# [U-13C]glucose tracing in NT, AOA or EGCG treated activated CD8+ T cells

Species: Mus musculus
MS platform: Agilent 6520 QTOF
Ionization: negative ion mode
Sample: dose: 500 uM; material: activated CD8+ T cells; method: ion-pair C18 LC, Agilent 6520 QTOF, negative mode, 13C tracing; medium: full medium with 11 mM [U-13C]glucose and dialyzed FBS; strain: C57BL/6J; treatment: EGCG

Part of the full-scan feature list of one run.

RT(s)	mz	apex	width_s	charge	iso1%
267	373.604	2.7e3	4	-	-
267	294.687	2.3e3	4	-	-
267	555.282	1.8e3	2	-	-
267	999.921	1.7e3	5	-	-
267	556.297	1.5e3	2	-	-
267	80.916	1.5e3	5	-	-
267	333.652	1.1e3	4	-	-
267	220.765	1.1e3	4	-	-
267	331.653	2.3e3	4	-	-
267	377.601	2.2e3	4	-	-
267	222.763	1.9e3	6	-	-
267	552.273	1.7e3	2	-	-
267	287.704	1.7e3	5	-	-
267	557.297	1.5e3	2	-	-
267	244.991	1.4e3	4	-	-
268	1001.917	1.9e3	4	1	27
268	329.657	2.0e3	4	-	-
268	285.707	1.9e3	5	-	-
268	531.282	2.0e3	2	1	49
268	194.990	1.2e3	5	-	-
269	305.017	1.2e3	2	-	-
269	226.993	4.2e3	4	1	7
270	305.012	1.4e3	4	-	-
272	128.011	4.2e3	10	-	-
272	464.314	2.3e3	4	1	35
272	172.992	2.9e3	2	-	-
272	612.330	2.5e3	5	1	37
272	296.988	1.3e3	3	-	-
273	614.347	1.8e3	5	1	44
273	508.340	1.4e3	5	1	32
273	590.345	1.8e3	6	1	46
274	588.330	4.3e3	5	1	32
274	558.330	2.0e3	5	1	48
274	589.333	1.7e3	5	-	-
275	436.283	3.3e3	4	-	-
275	439.292	1.3e3	4	-	-
275	506.326	1.3e3	3	1	35
275	556.323	1.8e3	5	-	-
275	175.062	1.5e3	5	-	-
275	554.352	2.3e3	3	-	-
275	187.071	1.3e3	7	-	-
276	564.330	2.2e3	4	1	32
276	189.078	2.6e3	6	-	-
276	100.959	1.4e3	13	-	-
276	173.056	1.2e3	7	-	-
276	552.355	1.6e3	3	-	-
276	555.377	1.2e3	2	-	-
277	530.302	4.2e3	4	-	-
277	144.993	1.5e3	15	-	-
277	553.375	1.2e3	2	-	-
277	553.369	1.4e3	4	-	-
277	533.309	1.1e3	4	-	-
277	532.300	1.7e3	4	-	-
278	114.995	1.4e3	6	-	-
278	538.315	3.6e3	3	1	33
278	194.994	1.7e3	4	-	-
279	526.324	2.4e3	4	-	-
279	163.059	2.2e3	10	-	-
279	457.074	1.2e3	1	-	-
279	614.342	2.5e3	2	1	36
279	226.989	2.3e3	10	-	-
279	464.314	1.6e3	2	1	35
279	483.318	1.4e3	5	1	33
279	612.330	2.7e3	2	1	36
280	481.308	2.4e3	5	1	33
280	220.090	1.3e3	7	-	-
280	478.293	3.1e3	3	1	28
280	590.344	2.0e3	2	-	-
280	163.022	1.7e3	9	-	-
281	558.328	1.6e3	3	-	-
281	296.983	1.4e3	5	-	-
281	506.324	1.3e3	2	1	37
281	512.301	1.7e3	2	1	36
281	556.318	1.7e3	2	-	-
281	554.350	2.8e3	2	-	-
282	436.283	3.5e3	2	1	23
282	439.292	1.3e3	2	-	-
282	564.330	2.2e3	2	1	32
282	455.289	2.7e3	3	-	-
282	553.370	1.6e3	2	-	-
283	452.278	3.2e3	3	1	30
283	552.357	1.7e3	2	-	-
283	530.302	3.9e3	2	1	29
283	296.988	1.2e3	7	-	-
284	538.315	4.2e3	2	1	30
284	128.013	1.2e3	16	-	-
284	296.985	1.4e3	4	-	-
284	524.276	1.2e3	2	-	-
285	526.330	2.5e3	2	-	-
285	500.278	1.9e3	2	1	36
286	478.293	3.1e3	2	1	30
286	114.991	1.5e3	29	-	-
286	512.300	2.0e3	2	-	-
287	226.985	1.6e3	5	-	-
288	243.061	1.6e3	3	-	-
288	967.007	1.5e3	13	-	-
288	452.278	3.8e3	2	1	31
288	455.288	2.4e3	2	1	32
289	249.081	1.1e3	3	-	-
289	114.990	1.3e3	4	-	-
289	248.079	2.1e3	6	-	-
291	144.992	1.5e3	19	-	-
291	136.031	1.2e3	6	-	-
292	334.111	1.8e3	4	-	-
292	163.024	1.2e3	6	-	-
293	175.017	1.4e3	3	-	-
293	425.015	1.2e3	4	-	-
294	1034.994	1.3e3	31	-	-
295	170.997	1.5e3	3	-	-
295	289.101	1.4e3	2	-	-
296	209.066	1.4e3	6	-	-
297	175.032	2.2e3	3	-	-
297	177.037	1.3e3	4	-	-
298	133.015	1.2e3	3	-	-
298	128.959	1.8e3	16	-	-
298	167.055	1.6e3	5	-	-
299	303.004	2.5e3	4	-	-
300	139.043	3.5e3	7	-	-
301	296.985	1.5e3	14	-	-
301	135.029	4.5e3	8	-	-
302	527.255	2.0e3	2	-	-
302	149.042	1.1e3	1	-	-
303	982.993	1.5e3	10	-	-
304	522.280	1.3e3	2	-	-
305	528.255	2.0e3	2	1	54
305	138.971	3.1e3	3	-	-
305	245.092	1.1e3	4	-	-
306	271.056	4.2e3	4	-	-
306	294.994	1.7e3	9	-	-
306	299.006	1.4e3	7	-	-
307	243.062	2.5e3	4	-	-
307	151.025	2.7e3	5	-	-
307	296.996	2.5e3	9	-	-
309	248.080	2.7e3	5	-	-
310	111.009	3.2e3	7	-	-
310	173.008	1.1e3	10	-	-
311	168.066	4.0e3	1	1	13
311	204.037	3.5e3	2	-	-
311	114.014	2.4e3	7	-	-
311	112.012	1.9e3	10	-	-
311	175.015	1.2e3	5	-	-
311	136.863	1.3e3	6	-	-
312	146.082	3.5e3	2	-	-
312	198.071	2.8e3	2	-	-
312	206.103	1.7e3	2	-	-
313	203.082	2.4e3	2	-	-
313	115.020	1.2e3	14	-	-
313	114.016	1.7e3	2	-	-
314	132.867	3.4e3	22	-	-
314	144.077	2.7e3	2	-	-
314	180.054	2.0e3	2	-	-
314	164.071	3.4e3	2	-	-
314	115.018	1.2e3	3	-	-
314	957.971	4.2e3	19	-	-
317	227.007	1.5e3	1	-	-
317	650.327	1.3e3	3	-	-
318	648.315	1.3e3	3	1	47
318	203.081	1.1e3	2	-	-
319	164.071	1.8e3	2	-	-
319	621.298	1.2e3	3	-	-
320	174.839	1.7e3	9	-	-
321	620.293	1.9e3	3	-	-
321	172.842	1.8e3	9	-	-
323	134.046	1.9e3	3	-	-
323	129.995	1.6e3	3	-	-
324	599.321	2.8e3	2	-	-
324	460.177	2.7e3	2	1	34
324	225.019	2.2e3	3	-	-
324	602.330	2.8e3	3	1	30
324	227.013	2.2e3	3	-	-
324	136.863	1.6e3	8	-	-
324	134.867	3.6e3	19	-	-
325	130.957	1.2e3	4	-	-
325	600.318	2.6e3	3	-	-
325	215.032	1.7e3	3	-	-
325	208.935	2.4e3	3	-	-
326	149.995	1.2e3	3	-	-
327	201.802	1.9e3	11	-	-
330	744.327	1.5e3	3	-	-
330	929.157	1.5e3	3	-	-
330	1041.059	1.4e3	3	1	100
331	930.155	4.2e3	3	1	32
331	412.623	3.0e3	4	-	-
331	1223.891	2.4e3	3	1	25
331	712.358	2.0e3	5	-	-
331	1151.957	1.6e3	3	1	69
331	742.326	1.3e3	3	-	-
331	1227.885	4.0e3	3	1	22
331	636.422	3.4e3	4	-	-
331	552.499	3.3e3	5	-	-
331	562.490	2.9e3	5	-	-
331	1301.820	2.9e3	3	1	23
331	819.257	2.5e3	3	1	78
331	1299.821	2.3e3	3	1	34
331	1231.881	2.2e3	3	-	-
331	998.096	2.2e3	4	-	-
331	816.259	2.0e3	3	-	-
331	1012.084	1.9e3	3	-	-
331	850.228	1.7e3	4	-	-
331	1233.880	1.7e3	3	-	-
